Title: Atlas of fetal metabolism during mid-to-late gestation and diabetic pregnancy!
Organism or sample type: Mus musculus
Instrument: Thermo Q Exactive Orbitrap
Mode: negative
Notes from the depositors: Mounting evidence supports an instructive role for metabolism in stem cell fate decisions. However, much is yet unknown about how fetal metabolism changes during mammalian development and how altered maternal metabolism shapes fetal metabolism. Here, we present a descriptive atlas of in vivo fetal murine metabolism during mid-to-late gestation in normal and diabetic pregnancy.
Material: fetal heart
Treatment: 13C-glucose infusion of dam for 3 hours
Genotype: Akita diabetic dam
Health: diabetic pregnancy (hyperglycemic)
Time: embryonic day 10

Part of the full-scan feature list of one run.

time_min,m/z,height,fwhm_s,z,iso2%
5.58,503.0552,3.0e5,28,-,-
5.58,485.2812,1.5e5,12,1,-
5.58,199.0187,1.4e5,22,-,-
5.58,122.9744,1.2e5,62,-,-
5.58,182.9548,1.0e5,69,-,-
5.58,302.0146,1.0e5,40,-,-
5.58,399.2999,5.5e4,19,-,-
5.58,222.0219,3.3e4,37,-,-
5.58,859.1044,3.3e4,19,-,-
5.58,339.1993,3.1e4,28,-,-
5.58,421.0526,3.0e4,22,-,-
5.58,370.0650,2.6e4,25,-,-
5.58,198.8125,2.5e4,22,-,-
5.58,257.1025,2.2e4,22,-,-
5.58,190.9899,1.9e4,15,-,-
5.63,199.0086,2.9e5,19,-,-
5.63,324.0516,1.5e5,22,-,-
5.63,182.9910,1.2e5,37,-,-
5.63,199.0599,1.1e5,28,-,-
5.63,243.0617,1.1e5,34,-,-
5.63,632.1503,8.4e4,37,-,-
5.63,437.0393,7.4e4,37,-,-
5.63,383.0458,6.8e4,18,-,-
5.63,429.0490,5.6e4,40,-,-
5.63,109.0046,3.3e4,22,-,-
5.63,121.0429,3.0e4,82,-,-
5.63,854.1774,2.8e4,28,-,-
5.63,407.0954,2.4e4,22,-,-
5.63,199.2613,2.1e4,19,-,-
5.63,121.0327,1.8e4,32,-,-
5.63,132.9657,1.3e4,31,-,-
5.68,265.0091,1.1e5,47,-,-
5.68,443.0456,1.0e5,40,-,-
5.68,182.9378,8.8e4,19,-,-
5.68,233.0772,7.9e4,31,-,-
5.68,236.9928,6.9e4,47,-,-
5.68,128.0704,4.5e4,31,-,-
5.68,581.0324,4.1e4,31,-,-
5.68,267.0506,4.0e4,25,-,-
5.68,285.1339,3.1e4,16,-,-
5.68,116.0583,2.7e4,25,-,-
5.68,510.0446,2.6e4,28,-,-
5.68,166.0216,2.6e4,148,-,-
5.68,100.0212,2.2e4,59,-,-
5.68,615.0155,1.9e4,18,-,-
5.73,199.1128,1.7e5,34,-,-
5.73,93.0438,1.3e5,25,-,-
5.73,182.9549,1.1e5,31,-,-
5.73,576.1619,9.3e4,22,1,-
5.73,443.1062,7.9e4,25,-,-
5.73,198.9596,7.8e4,22,-,-
5.73,150.0408,6.1e4,31,-,-
5.73,254.9947,6.1e4,40,-,-
5.73,143.0449,4.6e4,41,-,-
5.73,127.0751,4.4e4,50,-,-
5.73,125.8987,4.4e4,19,-,-
5.73,373.1009,3.0e4,19,-,-
5.73,224.0821,2.9e4,129,-,-
5.73,437.1683,2.9e4,40,-,-
5.73,280.0682,2.9e4,15,-,-
5.73,116.0565,2.9e4,19,-,-
5.73,461.0037,2.8e4,31,-,-
5.73,603.0146,2.6e4,12,-,-
5.73,210.0762,2.3e4,25,-,-
5.73,480.1122,2.1e4,12,-,-
5.73,459.0206,1.7e4,18,-,-
5.78,433.1219,2.6e5,22,1,-
5.78,380.9880,1.5e5,28,1,-
5.78,152.9945,1.4e5,28,-,-
5.78,450.9792,1.2e5,28,1,-
5.78,215.0551,1.1e5,32,-,-
5.78,298.9625,8.4e4,15,-,-
5.78,388.0807,8.4e4,28,-,-
5.78,420.1268,7.8e4,25,-,-
5.78,261.0117,7.0e4,25,-,-
5.78,208.0275,6.9e4,31,-,-
5.78,184.9668,6.6e4,13,-,-
5.78,349.0898,6.2e4,22,-,-
5.78,152.5333,5.3e4,31,-,-
5.78,379.9917,4.0e4,31,-,-
5.78,346.0336,4.0e4,25,-,-
5.78,125.0959,3.8e4,25,-,-
5.78,293.9967,3.3e4,28,-,-
5.78,171.0402,2.8e4,41,-,-
5.78,324.9925,2.6e4,43,-,-
5.78,351.0707,2.6e4,31,-,-
5.78,422.1423,2.4e4,37,-,-
5.78,220.0820,2.3e4,22,-,-
5.78,286.9912,2.3e4,15,-,-
5.78,305.0011,1.8e4,19,-,-
5.78,402.9695,1.7e4,12,-,-
5.78,186.0759,1.7e4,31,-,-
5.78,203.0550,1.6e4,28,-,-
5.84,294.9929,1.2e5,32,-,-
5.84,239.5660,1.1e5,25,2,-
5.84,173.0555,8.2e4,44,-,-
5.84,296.0727,4.1e4,13,-,-
5.84,329.0871,3.9e4,32,-,-
5.84,184.9890,3.8e4,92,-,-
5.84,432.1063,2.4e4,28,-,-
